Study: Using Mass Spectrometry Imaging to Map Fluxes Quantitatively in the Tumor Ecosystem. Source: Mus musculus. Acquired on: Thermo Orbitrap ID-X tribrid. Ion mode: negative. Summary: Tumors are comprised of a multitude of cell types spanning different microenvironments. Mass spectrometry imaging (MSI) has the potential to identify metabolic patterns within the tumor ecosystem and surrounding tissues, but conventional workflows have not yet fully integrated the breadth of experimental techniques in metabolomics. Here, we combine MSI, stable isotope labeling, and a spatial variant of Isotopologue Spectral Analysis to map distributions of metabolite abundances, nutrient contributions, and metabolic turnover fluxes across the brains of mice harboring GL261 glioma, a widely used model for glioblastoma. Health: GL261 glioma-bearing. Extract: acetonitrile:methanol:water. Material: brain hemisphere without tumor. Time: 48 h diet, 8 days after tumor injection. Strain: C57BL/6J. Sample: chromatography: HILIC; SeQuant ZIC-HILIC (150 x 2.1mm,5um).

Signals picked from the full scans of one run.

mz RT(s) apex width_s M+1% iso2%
262.953 487 1.3e4 17 - -
291.093 487 1.1e4 11 - -
155.553 487 8.5e3 8 - -
497.103 487 7.1e3 10 - -
173.009 487 6.7e3 17 - -
156.556 487 6.7e3 11 - -
155.051 487 6.3e3 10 - -
325.065 487 6.0e3 10 - -
499.110 487 5.7e3 11 - -
492.087 487 5.5e3 11 43 -
496.100 487 5.3e3 11 - -
500.114 487 5.3e3 11 - -
229.952 487 4.6e3 13 - -
330.082 487 4.3e3 11 31 -
494.093 487 4.2e3 10 - -
334.096 487 3.9e3 11 - -
96.009 487 3.8e3 11 - -
502.121 487 3.7e3 10 - -
501.116 487 3.7e3 11 - -
133.052 487 3.6e3 8 - -
153.045 487 3.5e3 8 - -
411.094 487 3.4e3 11 - -
336.102 487 3.2e3 11 - -
406.077 487 3.2e3 10 - -
209.978 487 3.2e3 11 - -
410.091 487 3.2e3 11 - -
154.048 487 3.0e3 8 - -
503.124 487 3.0e3 10 - -
265.057 487 2.6e3 15 - -
332.088 487 2.4e3 10 - -
408.084 487 2.3e3 11 - -
412.097 487 2.3e3 8 - -
403.008 487 1.8e3 8 - -
189.004 487 1.8e3 13 - -
329.079 487 1.8e3 8 - -
177.023 489 3.0e4 10 - -
178.026 489 2.7e4 10 - -
91.021 489 2.4e4 8 14 -
179.029 489 2.4e4 10 - -
88.987 489 2.3e4 6 13 6
99.926 489 2.1e4 27 - -
176.019 489 1.7e4 11 - -
175.016 489 8.8e3 8 17 -
180.061 489 6.7e3 8 - -
138.969 489 5.5e3 8 - -
174.012 489 4.5e3 11 - -
133.033 489 4.5e3 10 - -
187.993 489 4.2e3 10 - -
184.983 489 3.7e3 11 - -
99.925 489 3.4e3 15 - -
134.036 489 3.2e3 10 - -
226.942 489 3.0e3 11 - -
335.099 489 2.8e3 11 - -
132.029 489 2.7e3 10 - -
152.543 489 2.6e3 10 - -
210.972 489 2.1e3 11 - -
621.223 489 1.8e3 8 - -
288.950 489 1.7e3 13 - -
131.026 489 1.7e3 10 - -
88.987 491 2.2e4 13 14 6
295.067 491 1.5e4 10 - -
96.959 491 7.0e3 13 - -
619.173 491 4.6e3 8 - -
498.107 491 4.1e3 11 - -
274.981 491 3.6e3 10 - -
617.166 491 3.3e3 10 - -
489.079 491 3.1e3 11 - -
209.049 491 2.9e3 10 - -
74.025 491 2.8e3 8 - -
208.045 491 2.0e3 8 - -
83.025 493 6.9e3 13 - -
87.009 493 5.9e3 17 - -
252.934 493 5.8e3 10 - -
94.990 493 5.6e3 8 - -
277.991 493 5.5e3 10 - -
621.180 493 5.2e3 10 - -
620.176 493 5.2e3 8 - -
289.068 493 4.3e3 8 - -
622.184 493 3.9e3 10 - -
479.048 493 3.9e3 10 - -
616.163 493 3.9e3 10 - -
618.169 493 3.7e3 10 - -
176.961 493 3.5e3 8 - -
312.901 493 3.0e3 10 - -
623.186 493 3.0e3 8 43 -
330.911 493 2.9e3 6 - -
270.926 493 2.7e3 11 - -
77.970 493 2.6e3 8 - -
256.906 493 2.5e3 8 - -
307.577 493 2.4e3 10 - -
261.073 493 2.4e3 10 - -
216.925 493 2.3e3 13 - -
162.982 493 2.3e3 23 - -
87.003 493 2.3e3 15 - -
615.159 493 2.3e3 10 - -
294.916 493 2.1e3 10 - -
490.082 493 2.0e3 10 - -
611.146 493 1.9e3 10 - -
373.989 493 1.9e3 8 - -
294.906 493 1.9e3 8 - -
593.091 493 1.9e3 8 - -
140.966 493 1.9e3 10 - -
271.058 493 1.8e3 6 - -
310.085 493 1.7e3 10 - -
129.056 493 1.7e3 48 - -
79.957 495 1.9e4 13 - -
285.964 495 1.4e4 11 - -
401.051 495 1.2e4 6 - -
98.956 495 1.2e4 8 - -
282.954 495 1.1e4 10 - -
372.902 495 1.1e4 13 - -
406.067 495 1.1e4 6 28 -
410.081 495 1.0e4 6 - -
411.085 495 8.7e3 8 - -
412.087 495 7.7e3 8 - -
409.078 495 6.6e3 8 - -
272.934 495 5.8e3 8 - -
360.949 495 5.5e3 8 - -
405.065 495 5.4e3 8 - -
363.960 495 5.2e3 8 - -
194.937 495 5.0e3 13 - -
408.074 495 4.2e3 13 - -
404.062 495 3.5e3 8 - -
414.859 495 2.5e3 13 - -
619.168 495 2.5e3 11 - -
86.975 497 3.6e4 8 - -
98.956 499 2.1e4 8 - -
156.943 499 2.1e4 11 - -
196.923 499 8.9e3 10 - -
372.890 499 6.3e3 24 - -
448.890 499 5.0e3 9 - -
74.025 499 2.7e3 9 - -
98.964 499 2.7e3 11 - -
102.056 499 2.6e3 23 - -
77.970 499 2.4e3 24 - -
196.932 499 2.2e3 8 - -
314.881 499 2.1e3 15 - -
94.990 501 2.9e4 10 - -
214.937 501 2.8e4 129 - -
191.019 501 9.5e3 9 - -
274.920 501 4.5e3 9 - -
374.868 501 4.1e3 15 - -
196.926 501 2.8e3 23 - -
91.040 501 2.2e3 11 - -
265.020 501 2.1e3 10 - -
353.005 501 1.8e3 9 - -
267.953 503 1.7e4 9 - -
264.943 503 1.2e4 9 - -
166.975 503 1.0e4 8 15 -
93.019 503 3.6e3 8 - -
272.917 503 3.2e3 8 - -
448.886 503 2.7e3 15 - -
374.879 503 2.6e3 17 - -
527.892 503 2.3e3 24 - -
266.950 503 2.1e3 6 - -
158.925 503 1.8e3 13 - -
138.936 504 1.0e4 13 - -
342.940 504 8.3e3 11 15 -
702.842 504 3.6e3 17 - -
256.947 504 1.9e3 68 - -
537.870 504 1.7e3 11 - -
169.985 506 1.4e4 9 - -
345.950 506 1.4e4 9 - -
726.798 506 6.7e3 40 - -
106.965 506 4.1e3 36 - -
254.923 506 3.0e3 9 - -
87.003 506 2.5e3 17 - -
538.860 506 2.2e3 30 - -
528.892 506 2.2e3 38 - -
203.020 506 1.8e3 11 - -
521.915 506 1.7e3 8 - -
526.865 506 1.7e3 13 - -
86.974 508 9.9e3 13 8 -
158.950 508 8.9e3 23 - -
192.023 508 7.1e3 8 - -
92.034 508 6.2e3 15 - -
174.950 508 4.2e3 23 - -
156.940 508 3.5e3 15 - -
549.852 508 3.4e3 13 - -
724.823 508 3.1e3 38 - -
461.868 508 1.9e3 25 - -
114.019 510 5.3e3 11 - -
374.866 510 3.9e3 138 - -
158.925 510 2.0e3 21 - -
115.022 514 1.7e4 8 - -
116.025 514 1.6e4 13 - -
93.019 514 4.3e3 11 - -
156.952 514 3.7e3 17 - -
89.015 514 3.2e3 8 - -
174.965 514 3.0e3 15 - -
442.018 516 2.6e4 9 10 -
114.019 516 2.3e4 9 - -
115.022 516 2.3e4 11 - -
116.026 516 2.0e4 11 - -
372.903 516 1.7e4 21 - -
392.876 516 1.6e4 13 - -
112.986 516 1.3e4 34 - -
126.905 516 1.2e4 13 - -
113.015 516 1.1e4 9 - -
550.834 516 8.6e3 47 - -
726.788 516 6.7e3 30 - -
99.926 516 6.6e3 15 - -
83.025 516 6.2e3 25 - -
351.924 516 5.7e3 24 - -
96.977 516 5.4e3 17 - -
370.997 516 5.3e3 11 - -
352.925 516 5.2e3 34 - -
75.962 516 5.1e3 27 - -
87.009 516 4.9e3 15 - -
154.947 516 4.7e3 9 - -
216.934 516 4.7e3 26 - -
112.012 516 4.6e3 11 - -
372.001 516 4.5e3 7 - -
215.938 516 4.2e3 30 - -
121.041 516 4.0e3 34 - -
369.994 516 3.9e3 9 - -
89.043 516 3.1e3 9 - -
373.003 516 2.9e3 7 - -
118.918 516 2.9e3 15 - -
351.311 516 2.9e3 7 - -
179.056 516 2.8e3 11 - -
617.983 516 2.5e3 9 - -
133.033 516 2.4e3 9 - -
132.029 516 2.1e3 6 - -
134.036 516 2.0e3 11 - -
403.833 516 1.9e3 21 - -
151.043 516 1.7e3 11 - -
196.939 518 3.7e4 23 - -
195.030 518 1.2e4 13 - -
138.936 518 1.0e4 25 - -
194.026 518 8.5e3 9 - -
104.043 518 7.8e3 21 - -
166.054 518 7.4e3 21 - -
702.852 518 5.8e3 28 - -
85.030 518 5.4e3 11 - -
90.019 518 5.1e3 11 - -
123.902 518 4.2e3 15 - -
121.029 518 4.2e3 23 - -
374.879 518 3.9e3 13 - -
74.991 518 3.4e3 13 - -
102.056 518 3.4e3 30 - -
760.905 518 3.3e3 11 - -
626.842 518 3.2e3 24 - -
130.087 518 3.1e3 26 - -
91.040 518 2.9e3 13 - -
549.846 518 2.9e3 23 - -
610.091 518 2.8e3 11 - -
655.869 518 2.3e3 13 - -
625.860 518 2.2e3 7 - -
572.808 518 2.1e3 47 - -
358.908 518 2.0e3 11 - -
142.051 518 1.9e3 34 - -
242.932 518 1.8e3 26 - -
570.830 518 1.8e3 11 - -
174.973 518 1.7e3 7 - -
207.015 520 3.2e4 11 7 -
173.495 520 7.2e3 28 - -
200.953 520 3.0e3 32 - -
80.965 520 2.9e3 17 - -
175.025 520 2.7e3 13 - -
608.886 520 2.7e3 45 - -
111.009 521 4.1e3 17 - -
195.906 523 2.4e3 10 - -
77.970 523 1.7e3 13 - -
177.004 525 1.5e4 8 - -
175.960 525 1.1e4 28 - -
117.019 525 5.1e3 10 - -
212.059 525 3.5e3 10 - -
91.040 525 2.3e3 12 - -
211.056 525 2.2e3 10 - -
570.844 525 2.0e3 21 - -
702.843 525 2.0e3 42 - -
133.014 527 3.3e4 8 - -
526.887 527 3.0e4 40 - -
221.030 527 3.0e4 10 8 -
205.035 527 8.4e3 10 - -
96.978 527 4.4e3 15 - -
549.852 527 3.7e3 15 - -
75.009 527 3.7e3 51 - -
374.867 527 2.8e3 29 - -
107.934 527 2.1e3 30 - -
111.020 527 1.8e3 34 - -
210.052 527 1.8e3 10 - -
350.914 529 2.1e4 27 - -
117.019 529 1.2e4 8 - -
345.009 529 6.0e3 12 - -
338.989 529 5.7e3 12 - -
525.023 529 2.5e3 10 - -
115.040 529 2.0e3 17 - -
560.842 529 1.7e3 13 - -
86.975 531 3.2e4 23 - -
93.001 531 2.4e4 8 - -
123.902 531 5.1e3 12 - -
162.893 531 3.8e3 11 - -
160.893 531 2.8e3 15 - -
125.900 531 2.7e3 19 - -
80.965 531 2.6e3 10 - -
156.895 531 2.2e3 13 - -
131.035 531 1.9e3 12 - -
83.025 533 5.9e3 21 - -
157.123 533 4.7e3 75 - -
111.009 533 2.9e3 23 - -
87.003 533 2.8e3 38 - -
159.894 533 2.7e3 17 - -
164.896 533 2.1e3 13 - -
251.041 535 6.0e3 13 - -
207.051 535 3.7e3 10 - -
99.020 535 3.1e3 38 - -
232.035 537 1.2e4 9 - -
465.077 537 1.0e4 9 - -
231.533 537 8.4e3 9 - -
548.863 537 7.1e3 19 - -
469.091 537 5.8e3 9 - -
468.088 537 5.0e3 8 - -
376.023 537 4.5e3 11 - -
75.962 537 4.5e3 15 - -
235.547 537 4.4e3 8 - -
93.019 537 4.4e3 23 - -
85.030 537 3.5e3 19 - -
642.047 537 3.0e3 11 - -
144.975 537 2.5e3 13 - -
373.013 537 2.4e3 9 - -
646.060 537 2.3e3 8 - -
372.010 537 2.2e3 8 - -
638.030 537 2.2e3 13 - -
107.934 537 2.1e3 11 - -
374.016 537 2.0e3 8 - -
162.982 537 1.7e3 13 - -
232.537 539 1.3e4 11 - -
466.081 539 1.1e4 11 34 -
267.962 539 8.3e3 11 - -
264.952 539 7.4e3 11 18 -
471.098 539 6.9e3 11 43 -
470.095 539 6.9e3 11 - -
235.045 539 6.8e3 11 - -
464.074 539 6.8e3 11 - -
234.543 539 6.0e3 11 - -
234.042 539 5.8e3 11 - -
233.540 539 5.1e3 8 - -
140.983 539 4.2e3 11 - -
231.032 539 3.3e3 11 - -
643.050 539 3.3e3 9 57 54
463.071 539 3.1e3 11 - -
236.048 539 2.3e3 11 - -
640.040 539 1.9e3 9 - -
440.916 539 1.9e3 8 - -
647.064 539 1.8e3 15 - -
237.025 541 8.1e3 15 - -
91.021 542 2.3e4 13 - -
320.978 542 6.9e3 9 - -
234.920 542 4.7e3 21 - -
99.926 542 4.5e3 9 - -
80.965 542 2.6e3 19 - -
629.982 542 2.6e3 8 - -
163.025 542 2.2e3 13 - -
496.945 542 2.0e3 9 - -
176.961 544 9.8e3 60 - -
92.022 544 6.7e3 15 - -
179.029 544 3.6e3 11 - -
178.026 544 3.6e3 8 - -
159.985 544 3.4e3 9 - -
116.072 544 2.3e3 21 - -
476.003 544 2.1e3 17 - -
651.970 544 1.7e3 11 - -
112.985 546 1.3e4 21 - -
585.049 546 6.4e3 11 - -
85.029 546 4.4e3 21 - -
173.009 546 3.8e3 15 - -
134.036 546 3.4e3 11 - -
129.019 546 3.1e3 15 - -
454.022 546 3.1e3 11 - -
579.029 546 2.4e3 9 - -
177.022 546 2.1e3 11 - -
99.926 548 1.8e4 6 - -
117.929 548 7.3e3 9 - -
195.906 548 5.6e3 8 - -
154.947 548 4.4e3 8 - -
90.971 548 3.4e3 17 - -
114.934 548 3.3e3 8 - -
130.087 548 3.2e3 30 - -
272.883 548 3.2e3 9 - -
93.001 550 2.8e4 19 - -
95.980 550 9.0e3 28 - -
138.935 550 7.3e3 17 - -
88.040 550 6.3e3 55 - -
157.949 550 6.2e3 17 - -
237.008 550 5.5e3 9 - -
454.020 550 4.1e3 15 - -
629.986 550 3.9e3 13 - -
102.056 550 3.2e3 33 - -
256.872 550 3.0e3 21 - -
244.871 550 2.1e3 36 - -
592.072 550 1.8e3 9 - -
175.960 552 8.5e3 19 - -
521.985 552 6.6e3 11 - -
123.902 552 6.3e3 25 - -
100.986 552 5.2e3 49 - -
275.882 552 4.8e3 21 22 -
179.056 552 2.3e3 17 - -
96.009 552 2.2e3 36 - -
